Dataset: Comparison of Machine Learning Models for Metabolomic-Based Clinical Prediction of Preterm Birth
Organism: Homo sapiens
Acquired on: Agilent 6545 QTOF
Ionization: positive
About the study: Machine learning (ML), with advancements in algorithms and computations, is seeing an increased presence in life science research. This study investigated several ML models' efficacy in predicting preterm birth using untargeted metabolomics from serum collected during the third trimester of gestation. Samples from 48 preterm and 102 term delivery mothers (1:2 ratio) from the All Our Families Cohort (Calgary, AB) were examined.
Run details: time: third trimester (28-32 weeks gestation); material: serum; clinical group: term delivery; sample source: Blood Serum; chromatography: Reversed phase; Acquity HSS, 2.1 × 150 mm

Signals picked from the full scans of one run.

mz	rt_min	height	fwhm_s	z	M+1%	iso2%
872.829	0.83	6.6e2	2	-	-	-
650.847	0.83	6.5e2	2	-	-	-
106.951	0.83	5.9e2	3	-	-	-
448.178	0.83	1.9e3	1	-	-	-
454.201	0.83	1.1e3	2	-	-	-
221.018	0.84	3.4e3	3	-	-	-
484.052	0.84	3.1e3	3	-	-	-
552.039	0.84	1.0e3	3	-	-	-
476.183	0.84	7.4e2	2	-	-	-
620.028	0.84	6.7e2	2	-	-	-
420.883	0.84	4.6e3	1	-	-	-
352.896	0.84	3.6e3	2	-	-	-
488.870	0.84	2.9e3	1	-	-	-
556.857	0.84	2.5e3	1	-	-	-
624.845	0.84	2.1e3	1	-	-	-
553.166	0.84	1.1e3	2	-	-	-
422.880	0.84	1.1e3	2	-	-	-
354.893	0.84	9.9e2	2	-	-	-
673.167	0.84	6.9e2	1	-	-	-
410.854	0.85	1.4e3	2	-	-	-
284.908	0.85	1.3e3	2	-	-	-
546.829	0.85	1.1e3	1	-	-	-
232.896	0.85	1.1e3	2	-	-	-
478.841	0.85	9.7e2	2	-	-	-
614.817	0.85	8.7e2	1	-	-	-
412.851	0.85	1.0e3	1	-	-	-
342.867	0.85	1.0e3	2	-	-	-
344.865	0.85	6.4e2	2	-	-	-
536.800	0.85	6.0e2	1	-	-	-
402.823	0.86	6.3e2	2	-	-	-
364.052	0.86	9.0e2	3	-	-	-
400.825	0.86	7.8e2	2	-	-	-
274.880	0.87	8.9e2	3	-	-	-
297.068	0.87	7.6e2	4	-	-	-
298.064	0.87	7.1e2	4	-	-	-
206.894	0.88	2.1e3	3	-	-	-
208.890	0.88	1.2e3	3	-	-	-
317.158	0.88	6.1e2	2	-	-	-
134.018	0.88	5.9e2	2	-	-	-
264.852	0.89	8.5e2	2	-	-	-
266.849	0.89	7.0e2	2	-	-	-
338.050	0.89	3.6e3	8	-	-	-
340.046	0.89	1.1e3	9	-	-	-
152.022	0.89	5.9e2	3	-	-	-
60.080	0.90	6.1e2	4	-	-	-
219.026	0.90	1.1e3	5	-	-	-
90.091	0.91	3.4e3	2	-	-	-
114.091	0.91	1.8e3	2	-	-	-
383.115	0.91	1.6e3	8	-	-	-
193.154	0.91	1.1e3	1	-	-	-
432.691	0.91	1.0e3	3	-	-	-
490.650	0.91	7.4e2	3	-	-	-
80.947	0.91	3.9e3	7	-	-	-
256.820	0.91	3.4e3	4	-	-	-
227.124	0.91	3.3e3	2	-	-	-
96.922	0.91	1.0e3	6	-	-	-
316.775	0.91	9.3e2	3	-	-	-
129.102	0.91	8.3e2	7	-	-	-
370.740	0.91	7.4e2	3	-	-	-
320.965	0.91	6.5e2	6	-	-	-
488.653	0.91	5.8e2	3	-	-	-
189.131	0.91	5.8e2	9	-	-	-
372.736	0.92	1.3e3	4	-	-	-
374.733	0.92	1.1e3	3	-	-	-
312.781	0.92	8.7e2	3	-	-	-
154.059	0.92	8.4e2	3	-	-	-
318.968	0.92	8.1e2	6	-	-	-
434.689	0.92	5.8e2	3	-	-	-
254.823	0.92	2.4e3	4	-	-	-
196.865	0.92	1.9e3	4	-	-	-
198.862	0.92	1.8e3	4	-	-	-
182.058	0.92	1.7e3	3	-	-	-
314.778	0.92	1.4e3	4	-	-	-
82.944	0.92	1.1e3	6	-	-	-
430.695	0.92	1.0e3	4	-	-	-
396.007	0.92	7.6e2	7	-	-	-
138.053	0.93	1.4e3	13	-	-	-
258.817	0.93	1.4e3	4	-	-	-
261.011	0.93	1.0e3	7	-	-	-
160.034	0.93	6.9e2	7	-	-	-
378.924	0.93	6.3e2	6	-	-	-
74.096	0.94	2.1e3	6	-	-	-
247.201	0.94	1.7e3	4	-	-	-
995.096	0.94	6.7e2	3	-	-	-
261.216	0.95	3.0e3	4	-	-	-
228.170	0.95	1.1e3	4	-	-	-
116.106	0.95	9.6e2	10	-	-	-
277.211	0.96	3.8e3	3	1	11	-
143.117	0.96	1.2e3	4	-	-	-
365.299	0.96	1.0e3	5	-	-	-
270.957	0.96	7.5e2	3	-	-	-
102.127	0.96	3.1e3	5	-	-	-
214.141	0.96	2.5e3	3	-	-	-
276.216	0.96	1.8e3	4	-	-	-
208.154	0.96	1.0e3	4	-	-	-
162.050	0.96	8.0e2	4	-	-	-
218.156	0.96	6.9e2	7	-	-	-
148.133	0.96	5.8e2	8	-	-	-
180.101	0.97	2.0e3	6	-	-	-
153.102	0.97	1.4e3	4	-	-	-
